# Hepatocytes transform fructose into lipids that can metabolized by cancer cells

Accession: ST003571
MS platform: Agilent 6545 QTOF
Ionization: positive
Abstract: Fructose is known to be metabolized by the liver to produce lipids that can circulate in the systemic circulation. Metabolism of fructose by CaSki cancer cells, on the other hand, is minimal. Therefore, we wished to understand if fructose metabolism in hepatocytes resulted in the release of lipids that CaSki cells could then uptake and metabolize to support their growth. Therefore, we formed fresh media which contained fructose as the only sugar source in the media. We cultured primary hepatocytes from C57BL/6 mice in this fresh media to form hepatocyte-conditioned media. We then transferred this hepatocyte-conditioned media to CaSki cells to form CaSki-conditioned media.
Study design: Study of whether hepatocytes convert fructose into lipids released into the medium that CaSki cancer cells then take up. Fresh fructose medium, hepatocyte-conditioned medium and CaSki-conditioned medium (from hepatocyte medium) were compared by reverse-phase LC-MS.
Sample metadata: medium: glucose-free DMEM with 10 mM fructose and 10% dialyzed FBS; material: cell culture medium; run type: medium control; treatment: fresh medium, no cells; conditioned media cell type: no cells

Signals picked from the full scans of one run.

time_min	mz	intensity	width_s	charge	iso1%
17.98	764.6	1.4e3	9	-	-
18.02	765.6	7.5e2	9	-	-
18.03	360.4	1.2e3	5	-	-
18.04	563.5	8.0e2	5	-	-
18.06	650.6	7.6e2	5	1	52
18.08	529.5	8.4e2	6	1	50
18.12	696.5	1.1e3	6	1	56
18.33	624.6	4.1e3	9	-	-
18.34	537.5	3.7e3	9	1	46
18.34	575.5	7.6e2	9	1	48
18.35	559.5	4.4e3	9	1	39
18.35	638.7	2.3e3	9	1	41
18.37	625.6	1.8e3	9	1	26
18.53	537.5	8.0e2	7	-	-
18.55	569.5	9.9e2	6	1	59
18.56	529.5	8.8e2	5	1	41
18.56	585.4	7.6e2	4	-	-
18.56	283.3	7.3e2	39	-	-
18.78	766.6	9.3e3	2	-	-
18.78	753.5	2.1e3	2	1	26
18.82	792.6	8.4e2	3	1	73
18.84	750.6	4.7e5	6	1	54
18.84	764.6	3.1e5	6	1	46
18.84	663.5	1.1e5	5	1	40
18.84	685.4	4.3e4	6	1	38
18.84	680.5	2.5e4	5	1	40
18.84	778.6	1.7e4	5	1	47
18.84	1347.9	8.2e3	5	1	91
18.84	707.5	6.1e3	6	1	43
18.84	1342.9	2.2e3	4	1	95
18.84	1363.9	1.5e3	5	1	82
18.85	701.4	5.0e3	9	1	41
18.85	736.5	4.4e3	6	1	48
18.85	721.5	2.0e3	8	1	64
19.16	512.4	2.9e3	5	1	42
19.49	652.7	3.9e3	7	1	43
19.49	565.6	3.5e3	7	1	43
19.50	587.5	4.3e3	5	1	41
19.50	666.7	1.9e3	7	1	55
19.56	283.3	8.0e2	58	-	-
19.73	591.5	8.2e2	5	1	44
19.99	419.4	1.3e4	5	1	28
19.99	219.2	2.0e3	5	-	-
19.99	167.1	1.1e3	5	-	-
20.00	548.5	2.7e5	5	1	31
20.00	475.4	3.5e4	5	1	27
20.00	553.5	1.7e4	6	1	37
20.00	569.4	1.7e4	7	1	32
20.00	163.1	3.7e3	5	1	11
20.00	531.5	3.3e3	5	1	37
20.00	402.4	2.0e3	5	1	34
20.00	205.1	9.0e2	5	-	-
20.01	575.5	1.1e3	9	1	39
20.07	283.3	7.3e2	18	-	-
20.16	227.0	7.6e2	90	-	-
20.39	529.5	2.0e3	5	1	36
20.39	283.3	7.4e2	14	-	-
20.45	593.6	7.9e2	7	-	-
20.45	680.7	1.1e3	6	1	61
20.46	615.6	1.2e3	6	-	-
20.51	283.3	7.8e2	40	-	-
20.59	671.5	1.0e3	5	1	35
20.65	619.5	1.3e3	6	1	45
20.76	758.2	2.1e3	5	1	75
20.77	760.2	1.2e3	5	1	60
20.87	792.6	8.5e2	5	-	-
21.06	793.6	2.6e3	12	1	30
21.08	727.5	1.0e3	13	-	-
21.08	705.5	8.1e2	15	-	-
21.09	792.6	5.2e3	13	-	-
21.09	806.6	2.6e3	13	1	59
21.23	727.6	9.7e2	8	-	-
21.25	749.5	1.1e3	7	-	-
21.30	283.3	8.9e2	15	-	-
21.31	703.6	1.5e3	7	1	49
21.36	647.5	1.1e4	5	1	39
21.43	283.3	8.1e2	39	-	-
21.43	647.6	1.0e3	6	1	54
21.48	861.3	1.3e3	5	1	61
21.49	832.2	3.9e3	5	1	73
21.50	834.2	2.5e3	5	1	52
21.50	859.3	1.7e3	6	1	86
22.01	283.3	8.4e2	7	-	-
22.05	906.3	2.1e3	5	1	91
22.06	933.3	1.9e3	5	1	92
22.06	711.6	1.3e3	7	1	54
22.27	687.6	9.4e2	8	1	53
22.30	757.6	9.4e2	5	1	40
22.30	735.6	1.2e3	5	1	63
22.38	283.3	9.2e2	34	-	-
22.50	980.3	1.2e3	5	-	-
22.50	764.7	9.4e2	7	1	48
22.51	750.7	2.0e3	6	1	52
22.51	1009.3	1.4e3	5	1	51
22.51	981.3	1.2e3	5	1	92
22.52	1007.3	1.4e3	5	1	91
22.53	685.6	1.1e3	6	-	-
22.59	689.6	8.3e2	6	-	-
22.68	383.3	1.9e3	4	1	33
22.68	283.3	1.0e3	2	-	-
22.78	752.7	2.5e3	3	1	56
22.79	687.6	1.7e3	5	1	43
22.79	766.7	1.3e3	5	1	50
22.88	1081.3	1.4e3	5	1	102
22.88	1054.3	1.1e3	5	-	-
22.88	1055.3	1.2e3	4	1	99
22.91	283.3	1.0e3	16	-	-
22.96	283.3	8.9e2	9	-	-
23.12	896.8	7.1e2	5	1	58
23.14	283.3	1.0e3	5	-	-
23.17	1155.3	1.5e3	5	1	100
23.17	1130.3	1.3e3	5	1	59
23.17	1128.3	1.1e3	5	1	100
23.17	752.7	8.4e2	6	1	51
23.35	794.7	7.4e2	8	1	59
23.39	1229.3	1.0e3	5	-	-
23.40	1230.3	1.4e3	4	1	89
23.41	1202.3	8.1e2	5	1	114
23.44	872.8	7.9e2	4	1	65
23.44	898.8	7.8e2	5	1	84
23.56	283.3	1.1e3	28	-	-
23.58	1276.4	7.0e2	4	1	122
23.60	1304.4	1.0e3	5	1	110
23.60	1303.4	7.8e2	4	-	-
23.67	1143.0	9.5e2	4	1	90
23.68	822.8	1.2e3	6	1	65
23.69	849.7	7.5e2	2	1	43
23.71	283.3	8.9e2	3	-	-
23.73	874.8	1.3e3	5	1	68
23.74	848.8	1.1e3	7	1	77
23.75	900.8	8.7e2	6	1	69
23.76	1379.4	8.9e2	5	1	91
23.77	1377.4	7.1e2	5	1	126
23.80	283.3	1.1e3	6	-	-
23.84	836.8	7.1e2	2	1	61
23.91	1452.4	7.6e2	5	1	112
23.94	283.3	1.3e3	7	-	-
23.95	515.4	7.6e2	8	-	-
23.98	824.8	7.1e2	5	1	61
23.99	283.3	1.3e3	10	-	-
23.99	920.9	1.0e3	5	1	57
24.00	850.8	1.6e3	5	1	71
24.00	876.8	1.8e3	5	1	59
24.00	902.8	1.3e3	6	1	78
24.01	946.9	9.1e2	4	1	60
24.08	369.4	9.0e2	4	-	-
24.09	714.6	1.6e3	5	1	53
24.10	515.4	7.8e2	8	-	-
24.18	283.3	1.3e3	10	-	-
24.19	515.4	9.2e2	10	-	-
24.27	690.6	8.8e3	4	1	43
24.28	369.4	6.6e3	5	1	31
24.28	695.6	1.7e3	4	1	47
24.33	283.3	1.0e3	2	-	-
24.42	515.4	8.8e2	6	-	-
24.48	640.6	8.4e2	5	1	52
24.49	369.4	9.9e3	5	1	29
24.49	666.6	6.5e3	4	1	41
24.49	671.6	1.3e3	4	1	47
24.50	283.3	1.3e3	17	-	-
24.52	692.6	1.4e3	4	1	55
24.64	515.4	1.1e3	16	-	-
24.68	283.3	1.4e3	3	-	-
24.72	515.4	1.0e3	12	-	-
24.78	1020.0	7.3e2	5	1	97
24.79	1324.2	1.2e3	4	1	82
24.80	668.6	9.8e3	5	1	46
24.82	369.4	3.0e4	5	1	24
24.83	283.3	1.5e3	11	-	-
24.83	1298.2	7.8e2	4	1	87
24.84	642.6	1.2e3	4	1	49
24.89	283.3	1.5e3	6	-	-
24.97	515.4	1.5e3	8	-	-
24.99	283.3	1.4e3	19	-	-
25.05	529.4	7.4e2	24	-	-
25.07	515.4	1.4e3	6	-	-
25.15	369.4	8.7e2	5	-	-
25.25	515.4	1.3e3	8	-	-
25.27	890.9	2.5e3	5	1	66
25.30	502.4	7.6e2	27	-	-
25.31	283.3	1.1e3	3	-	-
25.35	515.4	1.5e3	12	-	-
25.41	283.3	1.1e3	5	-	-
25.44	283.3	1.2e3	2	-	-
25.58	283.3	1.0e3	3	-	-
25.65	283.3	1.1e3	4	-	-
25.66	515.4	1.5e3	11	-	-
25.70	515.4	1.4e3	5	-	-
25.77	529.4	7.8e2	102	-	-
25.90	283.3	1.1e3	5	-	-
26.11	515.4	1.4e3	11	-	-
26.20	515.4	1.3e3	9	-	-
26.23	283.3	1.0e3	21	-	-
26.34	515.4	1.5e3	13	-	-
26.41	283.3	1.0e3	11	-	-
26.52	283.3	1.1e3	3	-	-
26.57	283.3	9.5e2	5	-	-
26.61	515.4	1.3e3	6	-	-
26.78	283.3	9.0e2	12	-	-
